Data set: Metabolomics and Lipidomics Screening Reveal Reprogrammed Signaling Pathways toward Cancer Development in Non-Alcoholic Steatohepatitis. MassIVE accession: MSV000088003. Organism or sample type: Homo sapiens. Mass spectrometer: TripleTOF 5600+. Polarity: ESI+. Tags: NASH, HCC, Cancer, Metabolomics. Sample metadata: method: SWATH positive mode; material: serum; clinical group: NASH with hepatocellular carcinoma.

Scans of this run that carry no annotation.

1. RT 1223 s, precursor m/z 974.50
• 487.348 51
• 503.312 63
• 507.366 45
• 509.328 45
• 525.297 89
• 542.257 47
• 545.321 44
• 595.328 45
• 950.899 44
• 951.585 57
• 952.569 73
• 954.043 62
• 956.586 58
• 957.633 62
• 957.687 44
• 959.556 82
• 960.622 73
• 961.483 62
• 961.604 66
• 963.597 100
• 964.508 62
• 965.473 69
• 965.638 42
• 966.471 80
• 966.636 62
• 968.613 45
• 969.499 67
• 971.583 58

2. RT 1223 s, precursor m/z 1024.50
• 529.352 37
• 531.373 37
• 541.270 68
• 545.332 38
• 551.215 84
• 553.220 55
• 563.276 54
• 1000.685 47
• 1001.677 57
• 1002.613 51
• 1003.587 51
• 1004.627 68
• 1005.601 51
• 1006.607 38
• 1007.656 55
• 1009.388 100
• 1009.637 76
• 1010.571 62
• 1010.717 62
• 1011.540 42
• 1012.658 47
• 1013.649 45
• 1015.673 38
• 1018.544 39
• 1020.178 47
• 1020.617 49
• 1021.621 79
• 1022.388 49

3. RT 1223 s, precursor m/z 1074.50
• 613.301 47
• 613.341 35
• 635.302 42
• 1047.590 36
• 1051.591 61
• 1052.638 100
• 1052.961 66
• 1054.670 74
• 1055.663 82
• 1056.623 36
• 1056.734 33
• 1057.523 62
• 1057.708 41
• 1059.464 41
• 1059.657 41
• 1061.642 62
• 1062.631 100
• 1063.565 75
• 1063.658 64
• 1065.591 49
• 1066.557 49
• 1066.682 46
• 1067.612 59
• 1068.713 36
• 1069.630 41
• 1071.561 70
• 1071.757 41
• 1072.610 52

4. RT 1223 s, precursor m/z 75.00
• 50.016 3
• 51.022 5
• 53.002 12
• 53.038 4
• 56.054 2
• 58.030 3
• 59.048 100
• 60.051 7
• 60.080 4
• 61.027 11
• 63.998 2
• 65.038 4
• 68.994 2
• 69.043 16
• 69.067 1
• 70.042 1
• 70.063 3
• 72.042 4
• 72.081 2
• 73.064 2

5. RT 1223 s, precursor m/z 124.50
• 55.054 17
• 58.064 65
• 59.049 72
• 59.073 27
• 60.048 13
• 65.039 56
• 69.070 11
• 72.082 24
• 73.064 19
• 77.038 19
• 79.053 20
• 81.068 9
• 91.056 21
• 92.050 11
• 93.035 24
• 100.077 8
• 103.056 9
• 106.065 12
• 107.064 9
• 108.080 20
• 109.008 11
• 110.060 10
• 114.090 12
• 118.086 100
• 119.087 17
• 120.083 18
• 121.027 33
• 122.097 28

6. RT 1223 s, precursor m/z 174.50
• 57.070 9
• 73.064 11
• 77.038 10
• 91.054 9
• 93.065 8
• 102.088 14
• 107.048 12
• 107.083 8
• 115.054 11
• 133.062 10
• 133.096 9
• 135.044 25
• 135.102 19
• 149.021 48
• 150.024 9
• 151.028 9
• 155.099 9
• 156.079 13
• 157.082 14
• 158.098 15
• 158.152 100
• 159.075 8
• 161.094 16
• 162.110 17
• 163.037 22
• 165.071 9
• 171.148 10
• 172.092 10

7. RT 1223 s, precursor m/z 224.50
• 55.053 16
• 57.069 13
• 69.069 16
• 79.052 18
• 81.069 16
• 91.052 20
• 93.067 22
• 95.084 14
• 105.068 15
• 107.083 22
• 119.083 14
• 121.101 15
• 131.083 17
• 133.097 18
• 135.117 13
• 145.099 21
• 149.023 100
• 149.094 14
• 159.065 19
• 163.148 17
• 177.054 14
• 177.125 16
• 205.157 80
• 206.162 17
• 207.171 14
• 217.108 20
• 219.174 14
• 220.182 43

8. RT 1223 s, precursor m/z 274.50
• 55.054 2
• 57.070 4
• 67.054 2
• 69.070 3
• 79.054 2
• 81.071 4
• 83.086 3
• 93.070 2
• 95.087 4
• 97.102 2
• 107.086 2
• 121.028 5
• 121.103 3
• 123.118 2
• 133.101 2
• 135.117 4
• 149.024 100
• 149.137 2
• 150.028 10
• 163.149 2
• 201.049 2
• 205.087 7
• 219.212 9
• 237.224 7
• 256.302 6
• 263.240 3
• 269.249 7
• 270.282 8

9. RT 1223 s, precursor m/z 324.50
• 81.070 28
• 95.085 32
• 109.101 28
• 111.007 27
• 121.100 25
• 129.019 100
• 133.099 27
• 135.117 30
• 139.003 82
• 147.082 33
• 151.103 28
• 157.014 31
• 185.079 66
• 217.035 24
• 237.217 29
• 245.228 26
• 263.232 45
• 269.246 50
• 281.244 51
• 285.227 21
• 299.258 26
• 301.139 24
• 304.297 89
• 309.237 42
• 314.339 29
• 317.112 25
• 319.299 51
• 321.239 41

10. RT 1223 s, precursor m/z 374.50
• 105.072 19
• 129.018 53
• 149.022 74
• 173.132 16
• 175.149 26
• 185.080 73
• 195.122 53
• 259.157 36
• 277.217 17
• 291.233 21
• 315.267 28
• 329.278 17
• 331.264 28
• 333.279 71
• 339.274 37
• 341.259 19
• 343.271 17
• 345.273 23
• 347.294 24
• 349.286 17
• 355.070 21
• 355.266 30
• 357.279 100
• 358.283 26
• 360.358 19
• 361.279 17
• 363.309 36
• 368.313 15

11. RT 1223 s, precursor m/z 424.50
• 111.008 10
• 129.018 67
• 130.022 11
• 139.003 46
• 157.013 52
• 185.081 100
• 186.083 17
• 213.076 26
• 217.035 30
• 239.149 7
• 259.155 48
• 260.159 13
• 269.139 11
• 273.097 27
• 287.149 6
• 329.158 39
• 330.163 13
• 331.263 7
• 357.277 9
• 361.222 28
• 362.224 8
• 373.277 6
• 375.288 7
• 401.303 9
• 403.233 25
• 404.238 11
• 413.340 8
• 415.278 8

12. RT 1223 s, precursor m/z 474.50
• 105.070 22
• 279.233 26
• 283.176 25
• 331.266 21
• 341.020 20
• 387.327 28
• 389.337 29
• 401.339 27
• 403.337 31
• 405.334 27
• 411.326 40
• 413.341 36
• 415.344 24
• 429.337 88
• 430.339 32
• 431.351 52
• 433.341 29
• 445.330 36
• 447.349 100
• 448.354 37
• 449.361 49
• 455.346 24
• 461.325 27
• 463.340 49
• 465.355 70
• 466.357 36
• 467.368 45
• 468.380 35
